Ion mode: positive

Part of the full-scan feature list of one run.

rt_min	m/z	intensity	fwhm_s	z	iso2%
2.19	481.102	4.3e1	3	-	-
2.20	145.934	2.8e1	11	-	-
2.21	314.182	2.8e1	3	-	-
2.25	102.013	3.0e1	16	-	-
2.27	323.067	5.8e1	3	-	-
2.32	186.959	5.2e1	22	-	-
2.32	286.141	3.2e1	3	-	-
2.32	102.016	3.1e1	4	-	-
2.35	325.141	4.8e1	3	-	-
2.36	130.011	4.3e1	25	-	-
2.38	111.022	3.4e1	20	-	-
2.39	180.068	6.8e1	3	1	-
2.39	128.956	5.6e1	6	-	-
2.41	508.142	9.4e1	2	-	-
2.41	192.069	6.8e1	2	-	-
2.44	125.025	3.2e1	2	-	-
2.45	138.055	6.5e1	4	-	-
2.46	143.040	3.6e1	6	-	-
2.52	127.041	9.7e1	4	-	-
2.53	461.959	8.3e1	4	-	-
2.53	118.034	4.4e1	3	-	-
2.53	109.030	3.2e1	3	-	-
2.53	460.952	3.2e1	4	-	-
2.53	111.021	2.9e1	11	-	-
2.53	182.034	2.8e1	3	-	-
2.54	380.996	9.4e1	3	-	-
2.54	148.028	4.8e1	3	-	-
2.55	121.087	8.0e1	3	-	-
2.59	394.198	4.0e1	3	-	-
2.60	365.183	4.4e1	6	-	-
2.63	342.115	4.7e1	6	-	-
2.63	365.189	4.3e1	4	-	-
2.64	358.088	8.2e1	7	-	-
2.66	162.056	6.4e1	3	-	-
2.66	195.124	4.4e1	4	-	-
2.69	279.098	5.1e1	3	-	-
2.69	102.015	4.5e1	30	-	-
2.71	220.121	1.1e2	4	-	-
2.73	770.163	5.4e1	4	-	-
2.73	282.980	4.2e1	3	-	-
